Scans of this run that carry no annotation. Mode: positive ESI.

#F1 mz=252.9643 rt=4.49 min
(97.965, 8),
(136.944, 9),
(138.961, 12),
(145.952, 11),
(161.930, 8),
(162.971, 5),
(164.919, 7),
(165.920, 6),
(173.979, 8),
(174.989, 6),
(185.898, 7),
(191.940, 7),
(192.974, 12),
(198.932, 61),
(199.907, 8),
(199.937, 12),
(200.926, 12),
(208.936, 6),
(210.992, 7),
(212.928, 10),
(213.929, 7),
(214.916, 11),
(216.941, 73),
(217.940, 12),
(218.934, 7),
(220.053, 8),
(220.953, 8),
(221.921, 7),
(227.961, 5),
(230.928, 7),
(232.937, 6),
(234.951, 100),
(235.946, 19),
(236.951, 22),
(238.979, 8),
(239.936, 9)

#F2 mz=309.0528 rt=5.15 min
(100.989, 28),
(119.002, 10),
(128.983, 43),
(129.988, 11),
(142.984, 10),
(146.996, 16),
(156.003, 13),
(165.013, 11),
(173.007, 69),
(173.049, 13),
(174.013, 9),
(174.990, 12),
(183.005, 9),
(191.024, 54),
(198.930, 25),
(201.007, 11),
(201.114, 9),
(213.918, 9),
(216.939, 11),
(217.063, 13),
(218.877, 9),
(219.018, 100),
(220.022, 13),
(225.977, 9),
(226.969, 9),
(234.953, 15),
(237.028, 89),
(238.072, 9),
(239.027, 14),
(252.947, 13),
(255.047, 15),
(267.283, 9),
(270.955, 12),
(276.914, 12),
(288.962, 9),
(306.986, 18)

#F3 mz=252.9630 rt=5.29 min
(128.986, 12),
(133.001, 7),
(134.981, 13),
(152.938, 10),
(155.033, 7),
(155.928, 9),
(159.009, 8),
(162.881, 10),
(162.977, 28),
(165.968, 8),
(172.044, 10),
(174.963, 10),
(175.985, 9),
(180.923, 9),
(180.985, 13),
(189.102, 8),
(190.974, 9),
(191.037, 11),
(192.973, 11),
(198.933, 38),
(199.929, 14),
(200.067, 8),
(206.993, 21),
(210.988, 8),
(216.941, 46),
(217.950, 13),
(218.935, 18),
(220.005, 9),
(225.014, 7),
(227.956, 13),
(228.996, 7),
(234.951, 100),
(235.950, 34),
(236.900, 8),
(236.946, 13),
(252.965, 21)

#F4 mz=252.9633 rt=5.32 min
(110.023, 9),
(155.032, 7),
(155.975, 10),
(156.978, 11),
(157.037, 12),
(158.929, 8),
(162.973, 20),
(163.966, 13),
(164.924, 7),
(170.971, 8),
(171.041, 8),
(175.996, 9),
(179.992, 8),
(180.987, 11),
(182.926, 8),
(186.012, 9),
(190.985, 8),
(192.979, 13),
(195.949, 9),
(198.931, 40),
(199.933, 16),
(210.986, 10),
(211.987, 7),
(214.923, 11),
(216.941, 49),
(217.058, 8),
(217.937, 11),
(218.940, 11),
(225.005, 10),
(227.991, 8),
(228.996, 8),
(234.951, 100),
(235.951, 7),
(235.990, 8),
(236.941, 17),
(250.970, 8)

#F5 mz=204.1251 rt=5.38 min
(98.097, 6),
(104.954, 4),
(110.033, 7),
(110.972, 16),
(113.024, 5),
(114.022, 6),
(114.996, 9),
(116.935, 5),
(118.966, 9),
(124.011, 6),
(124.045, 7),
(129.081, 7),
(133.002, 7),
(137.937, 7),
(138.966, 14),
(142.958, 5),
(142.992, 12),
(144.029, 6),
(144.100, 16),
(145.049, 47),
(145.957, 7),
(152.949, 6),
(152.993, 5),
(155.001, 5),
(156.940, 7),
(156.977, 13),
(162.974, 5),
(164.962, 11),
(174.985, 9),
(179.020, 5),
(182.970, 8),
(183.995, 6),
(184.968, 8),
(190.919, 6),
(204.123, 100)

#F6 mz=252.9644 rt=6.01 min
(138.967, 8),
(140.918, 7),
(154.954, 8),
(158.921, 10),
(163.975, 7),
(190.987, 8),
(192.995, 8),
(194.909, 15),
(196.915, 9),
(198.002, 9),
(198.930, 53),
(199.930, 21),
(200.922, 12),
(201.950, 8),
(203.918, 8),
(206.056, 10),
(206.978, 6),
(208.928, 8),
(209.938, 7),
(212.911, 8),
(213.918, 10),
(214.007, 8),
(214.912, 12),
(216.942, 85),
(217.944, 7),
(218.939, 12),
(230.934, 8),
(230.970, 10),
(234.952, 100),
(235.960, 8),
(236.948, 10),
(237.825, 6),
(239.948, 9),
(250.945, 9),
(251.135, 7),
(252.964, 17)

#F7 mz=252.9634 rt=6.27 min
(136.926, 7),
(145.953, 8),
(154.952, 11),
(155.969, 7),
(156.971, 16),
(159.037, 9),
(164.981, 9),
(165.023, 7),
(172.966, 14),
(173.924, 8),
(177.908, 6),
(180.928, 6),
(183.933, 9),
(186.926, 6),
(190.052, 8),
(194.912, 13),
(198.931, 76),
(200.924, 6),
(200.949, 6),
(202.900, 8),
(202.971, 8),
(209.018, 5),
(209.927, 5),
(213.921, 6),
(214.916, 17),
(216.941, 100),
(218.925, 5),
(221.930, 15),
(230.931, 14),
(232.934, 6),
(234.951, 90),
(235.946, 11),
(236.949, 16),
(243.943, 7),
(249.943, 6),
(252.963, 24)

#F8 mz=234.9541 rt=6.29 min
(112.995, 6),
(116.006, 6),
(117.952, 7),
(136.944, 6),
(137.043, 8),
(142.108, 6),
(146.913, 6),
(152.106, 6),
(155.926, 7),
(167.942, 7),
(173.086, 7),
(173.933, 11),
(178.929, 7),
(180.918, 16),
(182.918, 6),
(185.897, 8),
(187.116, 6),
(191.949, 6),
(194.907, 9),
(195.909, 9),
(198.928, 100),
(199.930, 12),
(200.927, 6),
(201.058, 6),
(204.913, 8),
(211.024, 6),
(212.917, 8),
(214.918, 7),
(216.937, 57),
(217.943, 6),
(218.940, 9),
(227.010, 7),
(230.924, 7),
(230.964, 6),
(232.944, 11),
(234.952, 58)

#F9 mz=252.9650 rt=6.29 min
(127.938, 7),
(156.019, 7),
(156.970, 13),
(158.927, 7),
(163.958, 12),
(165.975, 8),
(176.894, 8),
(179.972, 8),
(180.925, 16),
(184.880, 9),
(186.006, 5),
(195.905, 6),
(198.928, 78),
(199.926, 5),
(200.925, 25),
(201.933, 12),
(208.924, 6),
(212.932, 5),
(214.917, 7),
(216.940, 70),
(217.940, 9),
(218.946, 9),
(221.922, 5),
(225.142, 8),
(230.932, 7),
(234.949, 100),
(235.950, 17),
(236.949, 9),
(245.965, 8),
(252.963, 33)

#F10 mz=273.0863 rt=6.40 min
(119.037, 6),
(137.046, 100),
(138.054, 11),
(185.901, 5),
(198.932, 15),
(214.945, 5),
(216.939, 29),
(224.890, 4),
(232.927, 5),
(234.948, 18),
(239.958, 6),
(242.904, 6),
(251.928, 4),
(257.972, 7),
(260.907, 6)

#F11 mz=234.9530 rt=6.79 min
(97.961, 9),
(109.996, 13),
(120.952, 9),
(130.946, 12),
(140.035, 8),
(140.918, 12),
(152.063, 12),
(164.928, 7),
(168.924, 10),
(172.022, 12),
(180.914, 15),
(181.927, 12),
(182.940, 8),
(183.911, 8),
(185.914, 7),
(187.033, 8),
(192.999, 9),
(194.907, 9),
(194.940, 9),
(196.946, 12),
(198.930, 87),
(198.972, 8),
(199.926, 9),
(200.936, 11),
(208.923, 8),
(212.921, 7),
(213.920, 9),
(214.919, 8),
(216.940, 48),
(216.983, 8),
(217.941, 16),
(218.942, 17),
(219.013, 8),
(223.947, 8),
(231.944, 11),
(234.949, 100)

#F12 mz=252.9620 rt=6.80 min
(140.007, 10),
(145.945, 9),
(154.959, 6),
(156.977, 8),
(163.962, 7),
(167.999, 7),
(172.963, 14),
(173.933, 8),
(173.964, 8),
(180.917, 6),
(184.974, 7),
(185.932, 8),
(186.004, 15),
(198.930, 86),
(199.935, 10),
(200.925, 9),
(203.911, 7),
(206.890, 6),
(208.925, 5),
(212.911, 7),
(213.941, 9),
(214.911, 5),
(216.942, 97),
(217.920, 8),
(217.944, 15),
(218.933, 11),
(219.942, 6),
(222.918, 10),
(230.924, 6),
(231.934, 6),
(234.952, 100),
(234.994, 14),
(235.950, 13),
(236.951, 13),
(239.934, 7),
(252.959, 18)

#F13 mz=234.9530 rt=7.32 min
(112.966, 7),
(115.967, 14),
(123.157, 8),
(126.834, 8),
(134.941, 7),
(140.921, 17),
(154.912, 7),
(158.930, 19),
(164.932, 13),
(165.907, 7),
(165.939, 7),
(168.925, 11),
(174.933, 7),
(178.893, 8),
(178.926, 16),
(180.923, 25),
(187.111, 18),
(191.956, 7),
(194.919, 7),
(195.909, 8),
(196.982, 7),
(198.930, 55),
(199.931, 11),
(203.915, 7),
(204.928, 13),
(208.927, 9),
(209.917, 10),
(213.920, 16),
(214.914, 12),
(216.940, 75),
(216.981, 7),
(217.936, 9),
(218.938, 19),
(221.929, 13),
(223.927, 7),
(234.951, 100)

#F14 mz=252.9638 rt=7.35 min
(71.898, 8),
(83.983, 7),
(138.961, 6),
(144.149, 7),
(145.947, 6),
(155.963, 7),
(158.929, 12),
(159.012, 8),
(163.963, 12),
(164.955, 7),
(172.961, 6),
(175.959, 7),
(194.908, 10),
(195.909, 6),
(198.932, 63),
(199.929, 10),
(202.952, 6),
(203.904, 5),
(212.917, 6),
(213.928, 9),
(214.911, 10),
(216.940, 88),
(217.939, 12),
(218.939, 13),
(221.929, 5),
(230.926, 18),
(234.950, 100),
(235.958, 18),
(236.948, 28),
(236.991, 9),
(237.975, 5),
(239.926, 6),
(240.934, 8),
(245.953, 7)

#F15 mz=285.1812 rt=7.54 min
(67.060, 7),
(132.103, 12),
(153.978, 7),
(154.085, 100),
(155.086, 15),
(156.108, 4),
(215.886, 5),
(234.896, 6),
(243.901, 7),
(245.894, 8),
(251.913, 5),
(255.898, 6),
(260.919, 11),
(263.904, 5),
(264.908, 7),
(270.912, 7)

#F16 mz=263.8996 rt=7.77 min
(109.046, 8),
(132.100, 100),
(133.105, 6),
(146.914, 8),
(147.015, 6),
(153.038, 8),
(177.887, 8),
(184.979, 7),
(192.039, 6),
(195.029, 8),
(198.933, 9),
(202.897, 9),
(213.946, 8),
(220.028, 10),
(224.034, 8),
(226.925, 7),
(228.973, 7),
(229.980, 8),
(236.911, 8),
(238.037, 11),
(244.931, 9),
(246.938, 5),
(248.931, 6),
(256.049, 14),
(262.165, 6)

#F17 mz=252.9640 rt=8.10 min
(134.945, 7),
(142.941, 6),
(158.931, 4),
(163.961, 6),
(165.940, 7),
(172.968, 9),
(176.897, 6),
(180.921, 12),
(185.931, 9),
(192.930, 4),
(194.916, 5),
(195.903, 10),
(198.931, 41),
(199.016, 7),
(199.946, 4),
(200.923, 8),
(200.956, 7),
(203.902, 5),
(207.906, 8),
(208.925, 21),
(209.000, 5),
(209.923, 9),
(211.957, 12),
(212.922, 6),
(214.986, 7),
(216.940, 77),
(221.930, 6),
(222.921, 6),
(230.931, 7),
(231.923, 5),
(234.952, 100),
(234.995, 8),
(235.947, 18),
(236.945, 10),
(238.915, 8),
(248.935, 6)

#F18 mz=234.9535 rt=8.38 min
(102.976, 8),
(112.924, 9),
(134.943, 13),
(140.916, 11),
(145.069, 10),
(146.064, 12),
(147.112, 8),
(154.993, 9),
(156.918, 9),
(158.925, 21),
(168.922, 12),
(174.995, 14),
(176.894, 8),
(176.933, 8),
(178.928, 12),
(180.916, 11),
(182.936, 8),
(186.921, 9),
(191.942, 8),
(195.913, 11),
(196.940, 8),
(198.931, 64),
(199.925, 9),
(200.925, 18),
(204.908, 7),
(207.946, 9),
(208.927, 9),
(209.946, 11),
(214.915, 13),
(216.942, 45),
(217.945, 14),
(218.929, 9),
(221.934, 8),
(230.926, 13),
(232.934, 8),
(234.951, 100)

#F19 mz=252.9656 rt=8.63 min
(110.978, 7),
(124.926, 9),
(127.962, 8),
(136.946, 10),
(137.943, 6),
(138.965, 8),
(140.915, 12),
(145.956, 7),
(154.965, 9),
(156.977, 9),
(172.974, 8),
(174.982, 16),
(178.927, 10),
(198.930, 89),
(199.925, 9),
(200.938, 15),
(202.902, 14),
(203.883, 8),
(203.912, 6),
(203.984, 7),
(206.958, 8),
(211.895, 7),
(212.924, 10),
(213.925, 6),
(214.920, 10),
(216.940, 100),
(218.940, 7),
(221.928, 6),
(227.948, 5),
(230.930, 8),
(232.930, 9),
(234.952, 95),
(235.947, 7),
(236.935, 5),
(239.940, 8),
(240.921, 9)

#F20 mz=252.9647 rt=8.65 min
(110.977, 6),
(126.852, 8),
(128.988, 8),
(136.949, 7),
(138.950, 7),
(138.971, 6),
(154.959, 7),
(156.981, 18),
(158.931, 7),
(163.966, 20),
(165.980, 8),
(172.968, 7),
(173.973, 8),
(174.993, 7),
(176.898, 7),
(180.914, 12),
(181.915, 5),
(191.945, 7),
(194.913, 7),
(195.911, 6),
(198.929, 75),
(199.934, 21),
(200.933, 13),
(202.900, 10),
(208.928, 12),
(212.925, 7),
(216.940, 92),
(217.942, 21),
(218.938, 10),
(221.941, 9),
(230.929, 13),
(231.925, 10),
(234.949, 100),
(235.956, 20),
(236.944, 20)

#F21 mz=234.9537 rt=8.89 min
(104.953, 8),
(115.984, 12),
(122.977, 8),
(138.966, 13),
(150.910, 12),
(152.953, 8),
(155.916, 9),
(158.969, 8),
(162.931, 8),
(168.927, 10),
(174.946, 8),
(177.921, 9),
(178.915, 9),
(180.920, 20),
(180.981, 9),
(181.916, 8),
(182.912, 8),
(183.913, 12),
(188.930, 9),
(190.170, 8),
(192.977, 10),
(196.950, 11),
(198.931, 91),
(199.925, 19),
(200.930, 21),
(202.940, 11),
(206.904, 8),
(208.972, 10),
(213.925, 12),
(214.923, 10),
(214.951, 10),
(216.941, 69),
(218.937, 10),
(218.983, 11),
(231.931, 7),
(234.953, 100)

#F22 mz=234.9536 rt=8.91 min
(91.939, 10),
(110.975, 8),
(121.923, 9),
(124.971, 8),
(140.916, 7),
(146.058, 7),
(146.089, 9),
(150.965, 12),
(158.925, 11),
(160.927, 8),
(161.936, 8),
(161.976, 9),
(165.901, 12),
(168.970, 9),
(169.933, 10),
(170.928, 7),
(174.951, 8),
(180.925, 23),
(182.928, 8),
(183.913, 14),
(186.942, 7),
(190.812, 8),
(196.934, 8),
(198.930, 100),
(199.931, 16),
(200.927, 14),
(212.941, 9),
(214.945, 12),
(216.940, 92),
(217.939, 7),
(218.929, 9),
(218.956, 15),
(230.931, 8),
(231.828, 9),
(232.938, 9),
(234.951, 80)

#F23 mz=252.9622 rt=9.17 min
(74.972, 7),
(120.963, 5),
(125.975, 7),
(127.942, 8),
(139.821, 8),
(140.916, 5),
(155.963, 7),
(163.969, 5),
(164.957, 8),
(172.962, 6),
(174.961, 7),
(174.985, 11),
(180.925, 7),
(183.924, 5),
(185.922, 5),
(186.923, 12),
(194.906, 12),
(195.909, 8),
(198.930, 99),
(198.968, 10),
(199.933, 10),
(200.925, 12),
(202.945, 8),
(212.925, 10),
(214.915, 17),
(216.940, 62),
(217.938, 7),
(218.938, 6),
(221.961, 8),
(230.927, 12),
(234.952, 100),
(235.950, 13),
(236.949, 5),
(237.949, 6),
(238.910, 6)

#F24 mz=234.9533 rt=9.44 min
(96.118, 9),
(128.048, 11),
(142.976, 7),
(146.915, 8),
(158.933, 16),
(164.930, 9),
(166.922, 8),
(168.975, 7),
(177.000, 9),
(178.936, 10),
(179.924, 8),
(180.922, 12),
(182.916, 7),
(183.914, 7),
(185.903, 8),
(186.927, 8),
(192.953, 16),
(194.940, 9),
(196.943, 13),
(197.932, 8),
(198.932, 80),
(199.927, 21),
(200.924, 12),
(200.948, 14),
(205.932, 8),
(208.921, 22),
(212.121, 10),
(213.928, 11),
(214.921, 7),
(216.939, 78),
(217.944, 8),
(218.941, 18),
(219.189, 8),
(223.933, 10),
(230.935, 17),
(234.951, 100)

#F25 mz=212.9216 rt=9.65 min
(72.025, 6),
(88.954, 11),
(89.951, 7),
(97.958, 31),
(106.964, 42),
(107.961, 11),
(115.946, 6),
(115.969, 30),
(116.933, 15),
(116.969, 11),
(118.935, 8),
(124.833, 6),
(124.975, 66),
(125.971, 12),
(125.991, 10),
(132.944, 6),
(133.979, 100),
(134.946, 8),
(134.975, 10),
(136.946, 13),
(140.915, 7),
(142.985, 52),
(145.947, 6),
(145.964, 6),
(148.944, 6),
(154.957, 10),
(156.973, 6),
(158.924, 8),
(163.965, 27),
(167.956, 6),
(168.927, 6),
(191.944, 10),
(194.910, 9),
(194.952, 8),
(199.920, 9),
(212.920, 17)

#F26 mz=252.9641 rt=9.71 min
(60.993, 5),
(136.072, 4),
(136.952, 6),
(137.050, 5),
(154.963, 5),
(156.979, 5),
(158.928, 8),
(160.011, 6),
(164.960, 6),
(169.928, 8),
(172.971, 7),
(180.915, 5),
(194.911, 5),
(195.921, 5),
(198.898, 4),
(198.928, 68),
(199.929, 16),
(200.927, 6),
(214.914, 11),
(216.940, 64),
(218.937, 8),
(222.931, 5),
(230.932, 13),
(234.950, 100),
(235.954, 8),
(236.945, 9),
(244.076, 6)

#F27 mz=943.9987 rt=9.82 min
(245.978, 7),
(810.571, 7),
(927.606, 6),
(943.996, 100)

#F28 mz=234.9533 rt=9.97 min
(130.937, 7),
(133.981, 6),
(140.921, 6),
(148.955, 6),
(156.940, 6),
(158.925, 6),
(165.941, 6),
(167.919, 8),
(173.929, 7),
(176.893, 6),
(177.911, 6),
(178.920, 8),
(180.920, 15),
(181.925, 15),
(182.936, 6),
(183.913, 5),
(183.958, 10),
(185.905, 6),
(191.943, 5),
(194.900, 6),
(198.931, 49),
(199.924, 20),
(200.924, 13),
(203.917, 13),
(204.921, 7),
(205.923, 6),
(208.932, 23),
(214.911, 11),
(216.940, 50),
(217.946, 10),
(218.938, 9),
(221.926, 7),
(230.935, 12),
(231.934, 6),
(232.931, 7),
(234.951, 100)

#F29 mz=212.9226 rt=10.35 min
(72.961, 10),
(78.999, 8),
(88.954, 6),
(96.989, 9),
(97.959, 29),
(102.951, 8),
(106.963, 35),
(107.963, 8),
(115.969, 41),
(116.935, 11),
(116.973, 9),
(124.974, 100),
(125.972, 14),
(127.941, 14),
(133.981, 62),
(134.939, 14),
(135.975, 7),
(136.943, 15),
(138.954, 6),
(142.984, 42),
(143.986, 22),
(145.951, 8),
(150.966, 6),
(154.960, 8),
(163.963, 17),
(164.965, 9),
(165.963, 10),
(167.010, 8),
(172.961, 13),
(173.929, 7),
(182.990, 7),
(191.943, 7),
(194.902, 9),
(195.910, 9),
(196.905, 7),
(212.922, 25)

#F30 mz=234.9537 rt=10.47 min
(132.910, 8),
(140.917, 11),
(144.911, 8),
(146.059, 18),
(150.917, 6),
(152.939, 9),
(158.929, 9),
(161.941, 8),
(170.928, 6),
(175.940, 6),
(177.909, 9),
(178.914, 6),
(180.921, 15),
(182.941, 6),
(183.958, 6),
(185.904, 12),
(186.928, 7),
(193.961, 6),
(198.928, 88),
(199.935, 34),
(200.926, 8),
(207.066, 6),
(208.929, 21),
(209.069, 7),
(209.925, 6),
(213.922, 10),
(213.944, 15),
(214.921, 18),
(216.939, 61),
(217.941, 10),
(222.937, 7),
(230.929, 10),
(231.934, 8),
(232.923, 13),
(232.959, 6),
(234.950, 100)

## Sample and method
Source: Homo sapiens
MS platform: maXis
Study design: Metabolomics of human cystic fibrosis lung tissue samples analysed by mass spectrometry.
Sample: material: lung tissue; clinical group: cystic fibrosis; method: maXis instrument
Dataset: CysticFibrosis LungTissue
MassIVE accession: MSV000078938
